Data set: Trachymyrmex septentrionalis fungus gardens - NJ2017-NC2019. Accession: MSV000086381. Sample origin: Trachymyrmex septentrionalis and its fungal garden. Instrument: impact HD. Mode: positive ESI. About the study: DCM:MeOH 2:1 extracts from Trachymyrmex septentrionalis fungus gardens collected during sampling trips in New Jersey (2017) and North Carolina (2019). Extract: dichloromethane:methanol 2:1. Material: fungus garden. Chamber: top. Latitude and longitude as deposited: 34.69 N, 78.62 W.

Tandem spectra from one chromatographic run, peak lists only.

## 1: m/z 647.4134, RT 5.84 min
647.4141,999 645.4258,183 585.4092,172 184.0508,129 586.4225,49 149.1060,45 247.1156,39 317.1979,28 587.4139,27 185.0526,26

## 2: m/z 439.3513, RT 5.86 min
137.1054,999 109.0706,558 95.0515,521 203.1601,493 123.0870,474 189.1431,460 147.0908,453 135.0888,448 185.1093,398 191.1569,375

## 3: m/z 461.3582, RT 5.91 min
149.1055,999 153.0642,972 135.0883,515 163.1217,401 415.3550,381 109.0682,360 315.2220,355 107.0550,322 191.0843,306 159.0910,302

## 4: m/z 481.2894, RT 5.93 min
481.2881,999 355.2144,480 356.2177,112 383.3228,69 479.3090,43 373.2249,28 384.3256,22 168.0395,15

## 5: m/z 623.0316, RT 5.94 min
623.0312,999 540.0041,969 477.9845,328 538.2552,321 558.0156,307 565.2433,251 475.9892,207 393.9629,207 455.9830,168 413.9702,132

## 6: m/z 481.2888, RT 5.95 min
481.2882,999 355.2151,438 356.2176,97 383.3211,74 479.3434,64 479.3096,63 373.2284,23 384.3237,21 153.0648,19 357.2242,15

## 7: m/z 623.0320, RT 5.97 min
623.0314,999 540.0037,904 477.9860,322 558.0150,282 475.9885,198 393.9627,187 455.9830,162 538.2584,141 565.2442,119 413.9698,114

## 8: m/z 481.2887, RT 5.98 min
481.2877,999 355.2143,472 356.2182,108 479.3426,69 479.3091,65 168.0430,54 383.3219,51 153.0643,46 207.0800,29 140.0440,22

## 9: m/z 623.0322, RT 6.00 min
623.0322,999 540.0040,813 477.9848,321 558.0155,279 475.9903,190 393.9630,180 455.9821,158 538.2570,153 565.2443,126 413.9694,118

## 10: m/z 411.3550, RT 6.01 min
411.3561,999 157.0762,299 159.0923,241 119.0539,221 109.0673,213 147.0911,207 133.0732,191 95.0520,186 143.0570,173 131.0552,162

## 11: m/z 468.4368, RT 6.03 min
368.3430,999 311.2824,669 468.4356,565 369.3495,335 328.3087,183 453.3301,167 312.2856,150 102.0580,141 465.3281,84 466.3310,56

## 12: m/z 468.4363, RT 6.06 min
368.3441,999 311.2830,797 468.4365,539 369.3474,314 453.3314,190 102.0575,158 312.2866,150 328.3102,140 465.3270,62 123.0884,58

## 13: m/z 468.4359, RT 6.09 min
368.3434,999 311.2831,564 468.4358,552 369.3462,286 453.3310,181 312.2877,123 328.3087,101 102.0575,98 123.0866,71 465.3361,69

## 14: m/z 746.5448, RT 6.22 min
138.0636,999 260.2212,796 272.2437,530 532.4711,454 243.1936,353 156.0760,303 126.0614,283 276.2185,268 566.4776,242 278.2342,239

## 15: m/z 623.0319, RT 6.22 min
623.0317,999 540.0035,827 477.9845,351 558.0151,291 475.9883,181 393.9629,172 455.9821,144 415.9658,131 413.9702,106 331.9426,106

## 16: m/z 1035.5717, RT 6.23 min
1035.5714,999 1002.5740,947 593.2755,789 1003.5779,496 969.5767,481 970.5856,379 259.1544,371 594.2806,269 561.2661,265 489.2069,191

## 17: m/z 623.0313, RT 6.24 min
623.0314,999 540.0035,928 477.9839,350 558.0140,285 475.9896,234 455.9828,168 393.9618,163 415.9659,135 413.9708,119 331.9433,103

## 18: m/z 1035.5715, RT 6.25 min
1035.5699,999 1002.5718,679 593.2762,526 1003.5767,455 969.5766,371 970.5809,337 259.1520,274 561.2687,218 594.2745,183 260.1567,177

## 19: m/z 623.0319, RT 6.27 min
623.0314,999 540.0043,920 477.9850,355 558.0153,317 393.9625,228 475.9892,211 455.9828,183 413.9712,139 415.9659,127 331.9425,110

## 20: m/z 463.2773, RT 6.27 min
463.2759,999 355.2152,387 356.2207,94 145.0746,35 119.0559,35 133.0740,33 168.0415,27 135.0890,25 427.3488,25 381.3449,25

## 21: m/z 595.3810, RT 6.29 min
593.2742,999 595.3810,940 533.2519,492 507.3258,490 419.2705,311 534.2559,192 403.2745,162 508.3298,139 491.3310,114 420.2735,81

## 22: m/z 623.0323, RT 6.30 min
623.0309,999 540.0040,894 477.9856,322 558.0153,293 393.9625,219 455.9823,183 475.9900,181 413.9714,125 415.9655,121 331.9421,107

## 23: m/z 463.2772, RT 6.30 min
463.2771,999 355.2128,394 140.0428,76 168.0389,68 460.3456,67 145.0732,66 95.0511,61 177.0310,57 109.0699,54 461.3270,52

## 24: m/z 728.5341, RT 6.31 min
276.2184,999 548.4640,780 294.2294,446 167.1187,380 260.2220,349 549.4688,310 530.4525,304 277.2076,219 264.2160,215 364.3120,208

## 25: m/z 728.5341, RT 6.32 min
276.2181,999 548.4653,678 260.2218,511 294.2306,342 167.1191,290 549.4694,273 530.4528,240 532.4702,213 514.4578,207 272.2433,203

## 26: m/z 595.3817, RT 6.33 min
595.3804,999 593.2751,567 507.3248,545 419.2702,261 533.2527,184 403.2745,152 508.3297,140 491.3285,130 592.6705,80 420.2727,77

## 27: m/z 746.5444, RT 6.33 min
260.2216,999 272.2433,552 566.4758,535 514.4595,482 532.4694,400 278.2329,315 276.2187,275 231.1923,272 261.2083,267 292.2498,255

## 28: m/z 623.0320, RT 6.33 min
623.0320,999 540.0040,933 477.9861,340 558.0140,299 393.9621,206 475.9886,187 455.9815,157 413.9711,139 331.9429,136 415.9659,126

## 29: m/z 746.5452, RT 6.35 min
272.2437,999 260.2223,698 292.2503,452 275.2228,441 566.4770,380 546.4843,339 514.4592,331 532.4697,278 274.2394,270 276.2212,246

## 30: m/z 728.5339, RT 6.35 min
276.2179,999 548.4646,721 167.1186,399 294.2289,391 530.4536,316 549.4705,287 272.2440,238 259.1902,222 364.3136,215 260.2221,215

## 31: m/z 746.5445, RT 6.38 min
260.2220,999 514.4592,532 532.4687,409 566.4748,394 278.2332,334 272.2437,332 231.1925,263 261.2088,263 243.1938,261 294.2289,227

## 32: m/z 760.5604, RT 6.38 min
429.3665,999 411.3558,708 138.0638,603 184.0518,444 272.2449,440 308.2462,340 290.2329,311 273.2057,269 430.3705,259 274.2378,255

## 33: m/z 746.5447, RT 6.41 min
272.2434,999 260.2217,756 292.2504,538 514.4576,532 275.2223,492 546.4863,421 532.4703,329 564.4954,325 566.4756,310 276.2202,302

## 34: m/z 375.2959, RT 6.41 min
375.2972,999 250.1544,587 249.1467,421 235.1303,420 157.0771,333 251.1615,314 223.1299,198 209.1118,194 195.0952,190 221.1140,148

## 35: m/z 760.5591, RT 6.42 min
429.3683,999 272.2433,819 411.3560,776 138.0638,701 546.4845,683 274.2382,622 184.0500,599 275.2233,524 290.2347,490 308.2455,460

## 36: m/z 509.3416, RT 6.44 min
509.3415,999 421.2856,537 405.2901,162 422.2882,134 283.2482,60 256.2474,52 411.3559,51 406.2939,31 467.3477,23 412.3553,22

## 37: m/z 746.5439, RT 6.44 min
260.2221,999 514.4571,478 570.4707,425 532.4702,373 566.4761,321 278.2340,282 261.2092,281 272.2423,274 515.4639,234 276.2204,232

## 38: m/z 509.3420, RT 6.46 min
509.3420,999 421.2862,470 422.2892,149 405.2888,130 256.2482,44 283.2499,40 127.0060,38 411.3549,35 406.2928,35 423.2971,23

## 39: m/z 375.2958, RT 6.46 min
375.2939,999 250.1539,808 249.1468,706 235.1305,479 251.1625,475 195.0941,410 157.0746,374 209.1127,308 223.1299,274 207.0959,145

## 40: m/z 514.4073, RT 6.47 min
158.0550,999 140.0426,957 514.4073,785 256.2486,711 283.2493,685 512.4971,546 496.3977,534 156.0757,456 512.4263,421 511.3444,415

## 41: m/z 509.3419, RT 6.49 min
509.3416,999 421.2861,541 422.2881,142 405.2910,135 256.2484,95 406.2954,45 283.2482,37 317.2335,30 127.0070,29 138.0637,29

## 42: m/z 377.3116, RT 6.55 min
157.0761,999 377.3112,778 159.0910,463 158.0803,143 171.0931,115 149.1055,105 211.1292,102 142.0493,99 183.0947,89 251.1628,82

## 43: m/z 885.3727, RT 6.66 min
885.3728,999 441.3663,832 119.0550,689 767.2922,587 442.3703,441 807.3254,365 689.2428,340 768.2952,285 649.2128,255 808.3271,217

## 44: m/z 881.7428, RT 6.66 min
441.3656,999 119.0546,674 767.2942,533 807.3223,416 439.3504,346 649.2108,334 689.2449,331 442.3729,240 768.2947,211 440.3526,193

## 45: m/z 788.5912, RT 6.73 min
138.0642,999 300.2764,956 184.0506,816 290.2346,694 608.5255,484 275.2219,466 257.2123,462 278.2335,373 308.2446,371 273.2074,364

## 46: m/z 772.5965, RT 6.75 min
300.2766,999 275.2225,565 292.2498,503 574.5189,479 274.2384,350 257.2104,330 592.5278,274 575.5204,272 247.2270,189 293.2513,185

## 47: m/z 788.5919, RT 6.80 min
184.0507,999 274.2392,850 275.2239,805 574.5163,653 556.5057,578 257.2105,493 300.2762,426 575.5188,392 245.2091,376 290.2346,343

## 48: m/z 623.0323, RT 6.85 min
623.0318,999 540.0044,799 477.9852,328 558.0149,271 393.9629,192 475.9887,192 455.9813,148 415.9651,126 413.9696,106 541.0066,104

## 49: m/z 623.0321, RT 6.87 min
623.0316,999 540.0038,851 477.9849,342 558.0152,269 393.9629,191 475.9894,186 455.9820,159 331.9431,110 541.0061,110 413.9707,109

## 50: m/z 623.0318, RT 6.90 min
623.0319,999 540.0040,835 477.9852,317 558.0153,288 475.9901,180 393.9627,171 455.9817,154 413.9695,111 415.9645,105 331.9428,97

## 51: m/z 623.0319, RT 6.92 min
623.0320,999 540.0035,850 477.9840,321 558.0146,275 393.9626,204 475.9901,182 455.9827,159 413.9701,122 415.9656,122 541.0061,99

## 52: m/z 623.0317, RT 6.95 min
623.0316,999 540.0038,891 477.9850,350 558.0151,307 475.9896,200 393.9621,185 455.9825,172 413.9702,126 415.9658,126 331.9437,113

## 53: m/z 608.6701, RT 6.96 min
608.6702,999 296.3186,233 352.3840,173 590.6613,86 297.3201,44 605.4332,31 353.3858,28 606.4322,27 591.6617,27 356.3810,23

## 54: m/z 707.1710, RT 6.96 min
707.1705,999 357.0589,174 223.0471,142 705.4874,112 356.0593,108 705.5299,105 361.0194,96 299.0520,93 359.0146,75 286.9942,68

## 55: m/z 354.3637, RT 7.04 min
354.3633,999 284.2803,405 285.2852,100 88.0405,36 102.0567,32 116.0785,27 158.1280,18 265.1245,15

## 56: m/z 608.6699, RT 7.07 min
608.6708,999 296.3187,203 352.3849,148 423.3574,112 469.3623,62 590.6586,58 353.3860,57 297.3221,56 591.6646,34 300.3128,28

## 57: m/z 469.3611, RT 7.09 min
469.3607,999 467.3586,62 95.0510,46 466.4283,34 429.3615,33 411.3543,30 237.0926,29 175.0899,28 107.0560,26 429.3114,22

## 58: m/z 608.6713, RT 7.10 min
608.6695,999 296.3179,176 352.3835,132 423.3542,107 297.3216,67 590.6604,50 353.3860,38 591.6641,34 424.3584,24 356.3799,20

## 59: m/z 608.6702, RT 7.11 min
608.6703,999 296.3186,231 352.3840,205 423.3554,77 590.6580,56 297.3215,54 353.3856,46 591.6644,44 356.3801,40 300.3161,33

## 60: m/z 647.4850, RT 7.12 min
647.4843,999 645.4707,222 515.3304,173 177.0327,125 335.2094,117 516.3329,77 391.2363,63 331.2102,54 645.4208,45 221.0944,42

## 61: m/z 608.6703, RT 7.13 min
608.6702,999 296.3183,210 352.3855,205 590.6627,55 353.3859,49 297.3232,48 591.6696,29 356.3782,26 300.3133,23 606.4597,19

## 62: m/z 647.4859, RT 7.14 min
647.4864,999 645.4713,156 335.2074,83 515.3311,82 391.2375,62 177.0305,58 644.4603,56 207.0795,48 331.2139,42 336.2138,34

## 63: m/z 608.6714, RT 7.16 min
608.6698,999 296.3187,279 352.3834,207 590.6586,93 353.3908,71 297.3215,45 591.6652,35 300.3141,27 356.3801,24 606.4692,23

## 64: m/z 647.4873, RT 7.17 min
647.4868,999 645.4717,150 335.2101,96 391.2407,86 515.3270,61 177.0308,46 313.2632,36 331.2128,36 644.4574,34 516.3265,27

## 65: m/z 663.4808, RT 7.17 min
661.4641,999 563.3880,608 663.4718,376 564.3939,276 177.0315,237 507.3657,160 489.3490,142 407.2703,124 495.2619,121 405.2169,118

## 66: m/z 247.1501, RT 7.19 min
124.0573,999 148.0605,373 165.0878,148 107.0294,71 125.0609,52 189.0892,50 65.9951,42

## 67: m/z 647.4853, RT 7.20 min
647.4871,999 645.4725,299 335.2106,148 391.2401,70 644.4577,51 225.0898,37 333.2020,34 109.0678,32 411.3588,30 515.3246,28

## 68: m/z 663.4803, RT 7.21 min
563.3898,999 661.4670,870 507.3608,698 663.4805,569 177.0307,310 508.3651,295 564.3981,282 251.1093,262 407.2683,217 495.2632,193

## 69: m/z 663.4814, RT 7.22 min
563.3906,999 661.4651,706 507.3601,700 564.3953,343 407.2700,251 508.3664,248 251.1110,227 177.0321,213 193.1004,201 211.0379,146

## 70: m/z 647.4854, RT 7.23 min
647.4858,999 645.4700,906 504.3633,290 333.1922,171 644.4600,155 335.2092,147 389.2223,142 391.2366,122 109.0686,109 319.2158,97

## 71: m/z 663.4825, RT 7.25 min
507.3641,999 663.4763,500 563.3928,495 508.3654,432 661.4960,344 564.3927,255 177.0316,170 251.1105,163 193.0992,159 407.2663,156

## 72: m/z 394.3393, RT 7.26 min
394.3392,999 134.0685,131 323.2501,43 322.2389,24 109.0696,17 145.0733,11 95.0519,10 324.2531,10 81.0329,8 171.0927,8

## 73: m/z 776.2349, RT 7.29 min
355.0604,999 299.0493,541 359.0184,457 356.0609,323 371.0915,309 223.0448,274 429.0804,239 284.9958,236 357.0589,182 360.0208,131

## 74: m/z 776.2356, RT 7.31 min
355.0611,999 299.0473,565 359.0201,507 356.0603,401 357.0580,300 223.0452,285 371.0921,266 284.9934,235 429.0823,233 281.0386,174

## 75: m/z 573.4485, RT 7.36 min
573.4484,999 571.4324,185 319.2141,115 321.1948,66 132.0519,58 317.2004,53 540.4559,51 570.4258,50 320.2126,48 522.4438,45

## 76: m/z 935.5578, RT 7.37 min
935.5573,999 607.2558,716 608.2592,439 693.2916,327 638.2775,310 589.2486,243 933.5474,237 918.5586,212 917.5494,176 552.2333,165

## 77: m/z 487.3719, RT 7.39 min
487.3709,999 455.3451,802 456.3490,265 485.3581,122 228.2137,119 283.2562,115 429.3209,97 485.3954,85 137.1066,62 484.4720,61

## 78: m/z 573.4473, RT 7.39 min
573.4469,999 571.4316,253 319.2133,142 317.1933,60 132.0547,59 540.4668,51 570.4339,51 282.2650,48 300.2740,44 147.0880,36

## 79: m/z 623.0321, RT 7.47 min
623.0320,999 540.0034,878 477.9842,314 558.0142,274 475.9884,181 393.9630,175 455.9819,163 413.9701,121 415.9653,115 331.9427,114

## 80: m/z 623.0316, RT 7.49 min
623.0322,999 540.0041,801 477.9841,329 558.0153,261 475.9895,174 393.9626,170 455.9821,145 415.9646,122 331.9445,112 413.9692,103

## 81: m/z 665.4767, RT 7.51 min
665.4771,999 663.4625,317 662.5289,141 495.2607,141 662.4943,140 551.3248,92 123.0896,77 607.3896,74 552.3277,68 253.0895,65

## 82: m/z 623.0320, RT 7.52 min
623.0317,999 540.0035,821 477.9842,332 558.0151,319 393.9624,189 455.9818,185 475.9895,182 331.9431,124 413.9695,118 415.9643,112

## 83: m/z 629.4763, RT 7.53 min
629.4765,999 627.4935,169 317.1958,106 355.0619,57 373.2269,52 299.0529,33 626.4763,24 223.0472,23 433.3001,23 319.2152,23

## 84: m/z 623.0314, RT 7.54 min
540.0037,999 623.0322,971 477.9844,376 558.0159,334 475.9898,246 393.9634,226 455.9823,214 415.9673,144 413.9692,129 331.9438,116

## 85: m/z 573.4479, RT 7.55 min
573.4461,999 317.1971,382 411.3548,239 282.2650,192 554.5116,144 318.2018,142 264.2518,126 412.3577,89 571.4400,87 300.2758,71

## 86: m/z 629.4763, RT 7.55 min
629.4753,999 627.4945,179 317.1968,100 373.2259,57 626.4850,42 319.2057,27 318.1997,25 375.2420,21 374.2312,20 355.0573,15

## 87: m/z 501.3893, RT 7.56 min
501.3878,999 469.3612,692 470.3666,208 468.4143,118 499.4088,98 123.0150,35 498.4002,35 471.3683,34 459.3602,29 217.1406,28

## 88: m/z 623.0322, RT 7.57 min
623.0316,999 540.0038,880 477.9850,359 558.0146,295 475.9889,205 393.9630,202 455.9821,197 331.9426,127 413.9695,117 415.9668,109

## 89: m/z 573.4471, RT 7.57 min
573.4482,999 317.1960,542 411.3552,206 318.1990,96 571.4888,49 412.3579,48 195.0799,36 571.4326,36 554.5037,32 95.0505,26

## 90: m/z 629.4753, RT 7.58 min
629.4754,999 627.4949,122 317.1972,118 373.2291,60 319.2148,35 318.1979,28 313.2611,26 626.5094,24 299.0471,19 355.0660,19

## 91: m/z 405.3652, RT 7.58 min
405.3649,999 139.0492,300 167.0826,248 153.0640,176 181.1011,145 111.0490,111 209.1323,111 195.1156,95 93.0350,88 223.1501,87

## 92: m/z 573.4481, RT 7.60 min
573.4470,999 317.1972,546 318.1994,136 411.3559,47 299.1884,34 571.4334,33 412.3580,27 473.3551,27 571.4774,21 319.2086,17

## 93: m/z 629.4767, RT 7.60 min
629.4783,999 627.4943,159 317.1980,115 373.2218,53 318.2027,38 319.2145,35 223.0444,28 355.0608,28 375.2480,27 299.0481,25

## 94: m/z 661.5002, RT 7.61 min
661.5012,999 349.2283,115 659.4684,114 659.5237,89 221.0943,73 235.0791,73 495.2647,70 249.0945,68 507.3659,60 405.2562,59

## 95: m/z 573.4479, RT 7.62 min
573.4479,999 317.1976,490 318.1996,124 411.3580,120 571.4305,50 571.4594,48 412.3611,46 195.0761,29 105.0378,28 473.3559,25

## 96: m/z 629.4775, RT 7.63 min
629.4778,999 627.4977,239 317.1970,145 319.2089,88 373.2257,46 313.2585,34 318.2021,30 223.0447,21 626.4871,19 377.2540,18

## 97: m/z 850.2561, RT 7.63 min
355.0608,999 356.0608,358 359.0190,358 371.0926,305 299.0500,280 429.0824,217 223.0450,201 284.9973,161 357.0597,155 360.0187,110

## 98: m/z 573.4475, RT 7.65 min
573.4474,999 317.1977,556 318.2001,97 473.3579,45 571.4818,44 411.3596,35 571.4298,31 319.2060,26 177.0323,23 109.0715,21

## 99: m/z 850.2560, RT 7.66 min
355.0602,999 356.0613,353 299.0497,290 359.0199,269 371.0924,265 284.9958,194 223.0448,191 429.0816,189 357.0568,158 445.1147,99

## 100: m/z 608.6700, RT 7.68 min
608.6704,999 296.3186,213 352.3850,195 590.6576,84 353.3870,63 591.6670,43 297.3210,40 300.3121,35 356.3811,24 606.4744,22

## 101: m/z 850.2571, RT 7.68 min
355.0595,999 299.0493,541 356.0612,441 371.0927,430 359.0173,369 429.0824,251 223.0458,225 357.0601,219 360.0183,195 284.9968,189

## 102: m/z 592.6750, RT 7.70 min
592.6752,999 589.4357,52 589.4862,40 312.3089,34 533.2454,33 590.4565,27 283.2457,23 221.0987,21 307.1736,21 139.0465,21

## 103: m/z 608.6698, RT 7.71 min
608.6707,999 296.3183,209 352.3846,203 590.6589,64 297.3224,53 353.3870,48 591.6612,38 356.3772,26 300.3142,23 495.2584,19

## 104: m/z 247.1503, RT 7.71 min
124.0575,999 148.0605,434 165.0885,137 107.0279,91 125.0603,74 83.0254,53

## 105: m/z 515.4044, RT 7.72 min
515.4045,999 483.3771,635 484.3800,237 513.3903,97 256.2473,51 481.3614,43 283.2477,42 512.5004,30 485.3840,26 482.3628,24

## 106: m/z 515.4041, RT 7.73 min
515.4039,999 483.3768,756 484.3810,244 256.2476,43 485.3847,37 283.2519,32 512.4996,31 513.4031,26

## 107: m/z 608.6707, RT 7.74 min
608.6687,999 296.3186,209 352.3845,205 590.6565,71 353.3867,61 297.3209,49 495.2631,31 591.6619,31 439.1928,28 356.3784,26

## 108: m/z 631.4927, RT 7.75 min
631.4912,999 629.3739,383 319.2139,70 629.5100,53 313.2623,50 375.2394,36 320.2162,35 321.2294,33 628.5015,20 337.2600,18

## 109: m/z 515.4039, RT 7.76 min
515.4036,999 483.3767,657 484.3801,253 256.2467,39 485.3820,34

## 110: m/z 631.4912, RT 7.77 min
631.4910,999 629.3746,516 319.2135,129 629.5143,36 375.2423,34 629.4790,29 313.2631,25 321.2254,22

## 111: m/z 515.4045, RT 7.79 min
515.4037,999 483.3770,579 484.3806,198 485.3830,40

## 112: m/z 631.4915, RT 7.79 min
631.4898,999 629.3727,429 319.2126,137 375.2409,51 629.5031,33 320.2156,30 313.2602,29 629.4709,21 321.2261,21 355.0629,14

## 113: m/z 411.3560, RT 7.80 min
411.3549,999 157.0753,158 368.3821,157 109.0689,155 147.0893,137 175.0894,132 123.0863,117 135.0879,114 137.1064,110 149.1057,99

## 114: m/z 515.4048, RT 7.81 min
515.4040,999 483.3771,604 484.3795,203 485.3816,31

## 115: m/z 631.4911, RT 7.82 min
631.4913,999 629.3737,456 319.2117,149 375.2432,77 313.2630,41 320.2126,34 530.3690,32 474.3095,30 629.4682,24 629.5023,24

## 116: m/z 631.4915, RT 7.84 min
631.4901,999 319.2119,198 629.3730,176 375.2421,86 474.3091,77 586.4343,54 629.5068,50 313.2628,40 320.2182,40 531.3783,28

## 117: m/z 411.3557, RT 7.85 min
411.3569,999 161.0715,164 135.0881,133 275.2575,133 175.0882,124 95.0512,122 149.1052,98 119.0567,80 97.0671,75 163.1237,75

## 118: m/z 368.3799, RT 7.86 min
368.3818,999 284.2807,106 165.0280,54 102.0578,47 109.0677,42 144.1124,41 95.0520,41
